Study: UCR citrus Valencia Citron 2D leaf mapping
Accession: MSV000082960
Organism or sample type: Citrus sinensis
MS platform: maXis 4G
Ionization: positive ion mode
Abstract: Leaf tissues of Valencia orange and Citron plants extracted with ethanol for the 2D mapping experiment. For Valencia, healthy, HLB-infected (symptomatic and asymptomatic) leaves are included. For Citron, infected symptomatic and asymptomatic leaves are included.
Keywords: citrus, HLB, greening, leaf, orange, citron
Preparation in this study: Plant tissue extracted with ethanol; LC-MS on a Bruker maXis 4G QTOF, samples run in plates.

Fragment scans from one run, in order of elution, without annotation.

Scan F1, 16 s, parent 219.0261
        mass  intensity %
    219.0265          100
    160.0969           34
    209.0498            8
    200.0451            3
    161.1013            3
    143.9938            3
    104.1109            2
    104.0739            2
    201.0322            2
    148.0461            2
    191.0508            2
    118.0431            1
    160.0384            1
    180.0421            1
    175.0369            1
    162.0079            1
    147.0562            1
    114.9755            1
    187.0476            1
    210.0548            1
    137.1297            1

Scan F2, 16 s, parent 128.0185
        mass  intensity %
    128.0195          100
    105.0028           15
     83.0612           14
    110.0116           14
    111.0134            9
     84.0820            8
    121.9868            8
     82.0133            8
    109.0277            8
    123.0027            7
     86.9572            5
    113.0191            3

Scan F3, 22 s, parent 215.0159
        mass  intensity %
    215.0124          100
    129.0043           10
    154.0508            8
    155.0069            7
    191.0379            7
    193.0566            7
    143.9943            7
    127.0226            6
    118.9770            6
    105.0047            6
    183.0178            5
    126.9835            5
    209.0508            5
    133.0146            5
    144.9969            5
    185.9759            4

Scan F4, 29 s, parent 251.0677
        mass  intensity %
    251.0692          100
    234.9514           21
    163.0934           11
    180.9222           10
    245.9740           10
     98.9837            9
    186.0222            9
    206.0302            9
    170.9904            8
    173.0107            8
    194.0416            8
    201.0149            8
    208.9326            8
    191.0031            7
    209.0367            7
    179.0215            6
    188.0441            6
    209.9684            6
    194.0067            6
    145.0531            5
    216.9267            5
    220.9766            5

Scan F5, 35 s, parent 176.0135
        mass  intensity %
    176.0132          100
    125.0057           58
    158.0063           53
    156.9673           46
    152.9504           39
     84.9538           38
    141.0131           33
    155.0206           29
    148.9736           28
    130.0801           27
    138.9487           27
    135.0203           25
    148.9438           24
    152.0323           22
    170.9621           22
    121.0407           19
    135.1281           16

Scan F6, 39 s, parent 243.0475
        mass  intensity %
    189.0533          100
    243.0462           58
    201.0581           57
    241.1512           48
    187.0385           42
    214.9265           29
    217.9416           22
    209.0286           20
    131.0472           20
    193.0249           19
    228.0723           18
    199.0836           17
    159.0695           16
    227.0680           16
    241.1055           16
    175.0418           14
    237.0084           14
    237.0314           11
    129.0523           11
    197.0589           10
    215.0707           10
    186.1426            9

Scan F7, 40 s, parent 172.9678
        mass  intensity %
    171.0414          100
    150.0163           28
    163.9627           14
    118.0343           13
    112.9927           13
    161.0383           13
    125.9840           12
    161.0094           11
    133.9797           10
     84.9602            9
    148.0365            9
    130.0295            9
    131.9991            9
    113.9619            8
    162.0069            8
    142.9623            8
    166.9853            8
    108.0277            7
     97.0268            7
    120.9813            7
    127.0371            7
     84.9425            6

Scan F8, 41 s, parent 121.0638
        mass  intensity %
    121.0639          100
     97.9944            8
     96.9933            7
     95.0494            7
     84.9545            6

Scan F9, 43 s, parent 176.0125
        mass  intensity %
    158.0020          100
    161.0536           63
    160.0759           59
    109.0255           51
    163.0447           49
    164.1777           49
    173.0346           46
    106.9895           37
    138.9531           36
    128.0364           34
    131.0292           25
     84.9561           24

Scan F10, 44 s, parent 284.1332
        mass  intensity %
    152.0571          100
     85.0270           39
    145.0480           36
    122.0874           30
    163.0573           25
     97.0311           22
    180.0829           21
    127.0379           15
    119.0741           14
    165.1609           14
    231.9380           14
    153.0573           13
    203.0249           13
    147.0462           13
    200.0470           13
    209.0490           12
    177.0070           11
    146.0528           10
    165.0381           10
    267.1109           10
    267.2733           10
    263.0453            9

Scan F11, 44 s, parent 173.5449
        mass  intensity %
    171.0429          100
    162.0388           19
    137.0225           15
    128.0231           13
    150.0168           11
    119.0184            7
     84.9585            6
    110.0109            6
    144.9924            6
    152.0752            6
    154.9486            6
    142.9973            5
    152.0275            5
    161.0347            5
    105.0396            5
    136.9311            5
    162.0058            5
    100.9919            4
    127.0876            4
    145.0513            4

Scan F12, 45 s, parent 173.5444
        mass  intensity %
    171.0414          100
    162.0343           33
    137.0313           14
    156.9601           14
    170.0365           13
    143.0225           12
    150.0143           12
    161.0101           11
    159.0002           11
    171.9735           10
    151.0226            9
    148.0370            9
    136.0108            8
    151.0034            8
    161.0508            8
    125.9966            7
    154.9512            7
    142.9939            6
    124.9848            6
    133.0169            6
    128.0268            5
     99.0420            5
